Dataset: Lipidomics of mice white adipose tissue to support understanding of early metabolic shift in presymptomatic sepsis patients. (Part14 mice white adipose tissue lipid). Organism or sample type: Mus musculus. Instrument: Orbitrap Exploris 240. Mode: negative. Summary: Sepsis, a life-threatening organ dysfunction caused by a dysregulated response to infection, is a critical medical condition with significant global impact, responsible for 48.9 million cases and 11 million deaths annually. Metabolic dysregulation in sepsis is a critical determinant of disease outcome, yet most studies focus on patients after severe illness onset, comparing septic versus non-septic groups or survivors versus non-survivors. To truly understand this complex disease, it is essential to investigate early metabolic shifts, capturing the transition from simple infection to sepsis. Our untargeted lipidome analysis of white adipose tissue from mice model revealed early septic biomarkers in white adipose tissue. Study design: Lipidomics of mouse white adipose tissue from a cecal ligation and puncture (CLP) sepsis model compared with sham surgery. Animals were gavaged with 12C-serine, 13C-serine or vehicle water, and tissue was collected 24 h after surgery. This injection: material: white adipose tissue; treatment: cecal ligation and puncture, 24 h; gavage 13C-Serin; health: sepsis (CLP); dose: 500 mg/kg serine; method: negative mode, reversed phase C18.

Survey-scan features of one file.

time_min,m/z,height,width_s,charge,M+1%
13.79,912.668,5.6e5,9,1,62
13.79,949.163,5.6e5,6,1,84
13.79,683.603,5.5e5,8,-,-
13.79,714.609,3.9e5,4,-,-
13.79,736.646,3.1e5,3,1,52
13.79,724.571,2.8e5,4,1,40
13.79,739.497,2.0e5,3,1,48
13.79,877.124,2.0e5,3,1,77
13.79,646.554,1.9e5,3,1,51
13.79,790.616,1.7e5,10,1,44
13.79,749.526,1.6e5,3,-,-
13.79,229.921,1.6e5,14,-,-
13.79,777.468,1.5e5,3,-,-
13.79,753.639,1.4e5,5,-,-
13.80,1039.215,4.1e5,6,1,104
13.80,753.513,3.6e5,4,1,56
13.80,654.559,3.5e5,4,-,-
13.80,789.489,2.5e5,3,-,-
13.80,763.545,2.3e5,3,-,-
13.80,791.487,1.9e5,4,1,53
13.82,664.589,9.7e5,4,1,46
13.82,655.563,7.5e5,3,1,29
13.82,628.544,5.1e5,4,1,47
13.82,874.700,4.5e5,4,1,54
13.82,732.576,4.4e5,4,1,42
13.82,724.608,3.5e5,4,-,-
13.82,804.635,2.5e5,3,1,59
13.82,871.667,2.4e5,6,1,53
13.82,1325.106,2.1e5,3,1,72
13.83,922.659,9.4e5,4,1,63
13.83,706.560,9.4e5,4,-,-
13.83,844.647,7.7e5,4,1,62
13.83,949.670,7.1e5,3,2,66
13.83,939.641,4.5e5,4,1,51
13.83,811.433,3.7e5,4,1,54
13.83,1101.256,3.0e5,3,1,83
13.83,990.647,2.7e5,4,1,33
13.83,493.242,2.6e5,16,-,-
13.83,951.675,2.1e5,3,-,-
13.83,792.595,1.9e5,3,-,-
13.83,966.659,1.7e5,3,-,-
13.83,830.575,1.6e5,3,-,-
13.84,875.145,9.4e5,3,1,77
13.84,707.574,8.8e5,3,1,42
13.84,783.487,8.4e5,4,1,48
13.84,773.457,7.2e5,4,1,60
13.84,793.516,7.2e5,4,1,48
13.84,870.621,6.5e5,5,1,36
13.84,808.577,5.1e5,3,1,55
13.84,1146.095,4.2e5,3,1,87
13.84,1145.095,3.6e5,5,-,-
13.84,1017.658,3.3e5,3,1,78
13.84,927.676,3.1e5,5,1,64
13.84,809.435,2.9e5,4,-,-
13.84,733.612,2.8e5,3,-,-
13.84,461.116,2.5e5,5,-,-
13.84,954.642,2.1e5,5,1,57
13.84,995.663,1.7e5,4,-,-
13.84,567.088,1.6e5,3,-,-
13.84,752.555,1.5e5,3,1,72
13.84,1010.131,1.5e5,4,-,-
13.84,1170.239,1.5e5,3,-,-
13.85,798.601,1.1e6,4,1,54
13.85,658.554,9.6e5,4,1,40
13.85,527.447,8.0e5,4,1,40
13.85,772.586,5.9e5,7,1,52
13.85,896.643,5.4e5,5,1,54
13.85,726.621,4.8e5,5,-,-
13.85,794.612,4.5e5,4,1,51
13.85,622.578,3.4e5,4,1,46
13.85,1249.215,3.1e5,5,1,68
13.85,716.596,2.9e5,3,1,49
13.85,866.587,2.2e5,5,-,-
13.85,1248.219,2.2e5,5,-,-
13.85,1383.872,1.8e5,3,1,88
13.85,1247.216,1.7e5,5,-,-
13.85,743.615,1.6e5,5,-,-
13.85,803.105,1.4e5,6,-,-
13.85,1163.219,1.4e5,3,-,-
13.86,725.605,8.7e5,6,-,-
13.86,833.674,6.1e5,5,1,52
13.86,818.627,5.2e5,9,1,55
13.86,1265.228,1.9e5,7,1,95
13.86,1189.767,1.4e5,5,1,62
13.87,848.615,6.9e5,3,1,56
13.87,1263.137,2.7e5,9,1,122
13.87,701.586,2.6e5,3,-,-
13.87,1267.224,2.4e5,20,-,-
13.87,662.608,2.3e5,4,1,50
13.87,797.503,2.0e5,4,-,-
13.88,758.591,9.2e5,3,1,56
13.88,806.608,2.3e5,4,1,53
13.88,787.473,1.8e5,4,-,-
13.88,736.608,1.6e5,3,-,-
13.88,771.460,1.5e5,3,-,-
13.89,707.595,8.7e5,3,-,-
13.89,788.602,7.8e5,4,1,52
13.89,779.492,2.3e5,3,-,-
13.90,822.601,1.1e6,4,1,53
13.90,737.605,6.9e5,5,1,43
13.90,871.690,5.4e5,5,1,75
13.90,713.586,2.4e5,4,-,-
13.90,890.589,1.9e5,4,-,-
13.90,819.531,1.9e5,3,-,-
13.90,809.502,1.4e5,3,-,-
13.91,664.588,7.6e5,4,1,41
13.91,824.615,5.3e5,7,1,41
13.91,674.608,3.6e5,4,1,41
13.91,1169.238,2.9e5,4,1,108
13.91,886.699,2.4e5,3,1,63
13.91,1353.179,2.3e5,5,-,-
13.91,889.703,1.7e5,5,-,-
13.91,1344.200,1.6e5,3,1,85
13.92,387.097,1.1e6,3,1,26
13.92,876.145,6.8e5,3,1,83
13.92,241.056,6.6e5,4,-,-
13.92,203.087,5.8e5,5,-,-
13.92,1273.304,4.3e5,3,1,125
13.92,203.074,3.5e5,4,-,-
13.92,1397.211,2.9e5,4,1,75
13.92,848.636,2.7e5,6,-,-
13.92,1097.202,2.7e5,5,-,-
13.92,1037.235,2.5e5,3,1,87
13.92,1013.199,2.0e5,4,1,78
13.92,1295.197,1.7e5,3,-,-
13.92,1260.288,1.6e5,4,1,80
13.92,1396.207,1.6e5,4,-,-
13.92,892.602,1.5e5,5,-,-
13.92,900.716,1.4e5,3,-,-
13.94,225.025,1.1e6,4,-,-
13.94,240.058,9.4e5,4,-,-
13.94,567.088,9.4e5,3,1,45
13.94,913.662,6.2e5,5,1,50
13.94,951.232,4.6e5,3,1,65
13.94,1366.139,4.2e5,4,1,52
13.94,1361.297,3.9e5,3,1,58
13.94,1098.201,3.6e5,5,1,105
13.94,521.082,3.2e5,3,-,-
13.94,1364.141,3.2e5,5,1,94
13.94,1093.220,3.0e5,4,1,74
13.94,1025.252,2.7e5,3,1,93
13.94,1091.222,2.5e5,3,1,97
13.94,1386.173,2.2e5,4,1,125
13.94,1359.302,2.0e5,3,1,101
13.94,1293.197,2.0e5,3,-,-
13.94,1102.257,1.8e5,4,1,77
13.94,1151.190,1.6e5,3,1,71
13.94,1232.204,1.5e5,3,-,-
13.94,227.493,1.4e5,5,-,-
13.95,981.650,2.0e5,5,1,61
13.95,1362.140,1.7e5,3,1,103
13.95,1100.274,1.7e5,6,-,-
13.95,835.646,1.5e5,4,-,-
13.95,862.660,1.5e5,3,-,-
13.96,873.689,2.0e5,7,-,-
13.96,849.640,1.4e5,5,-,-
13.97,951.686,7.9e5,4,1,63
13.97,1203.179,5.9e5,5,-,-
13.97,941.657,4.3e5,3,1,60
13.97,896.637,2.8e5,5,1,69
13.97,748.645,1.9e5,3,-,-
13.98,1204.179,7.6e5,6,1,78
13.98,1194.162,6.3e5,4,1,86
13.98,858.668,5.9e5,4,1,59
13.98,1183.268,4.2e5,3,1,93
13.98,1192.163,3.9e5,3,1,111
13.98,1202.192,3.5e5,3,-,-
13.98,858.621,3.0e5,5,1,44
13.98,1184.133,2.2e5,3,1,81
13.98,1213.221,1.9e5,3,1,83
13.98,901.707,1.5e5,5,1,82
13.99,1277.100,4.1e5,14,1,116
13.99,1281.098,3.3e5,5,1,41
13.99,788.377,3.0e5,3,1,38
13.99,874.652,2.4e5,8,-,-
13.99,798.406,1.7e5,3,-,-
13.99,717.549,1.5e5,3,-,-
14.00,903.716,1.9e5,5,1,48
14.01,806.606,1.5e5,5,-,-
14.02,1157.167,9.5e5,7,1,109
14.02,744.627,7.3e5,5,1,51
14.02,875.688,5.9e5,5,1,50
14.02,771.646,2.9e5,5,1,45
14.02,1180.176,1.9e5,10,-,-
14.03,640.588,8.2e5,5,1,44
14.03,507.121,5.5e5,4,1,45
14.03,856.687,4.0e5,4,1,62
14.03,1233.257,3.8e5,3,1,94
14.03,924.670,2.5e5,6,1,69
14.03,666.604,2.1e5,4,-,-
14.03,1301.242,1.7e5,4,1,109
14.03,1169.238,1.7e5,5,-,-
14.05,637.589,9.9e5,5,1,45
14.05,705.576,6.8e5,3,1,48
14.05,822.644,5.2e5,5,1,45
14.05,708.576,3.7e5,3,-,-
14.05,215.868,2.5e5,7,-,-
14.05,878.144,2.0e5,5,1,58
14.05,995.077,1.8e5,6,1,92
14.05,263.889,1.8e5,8,-,-
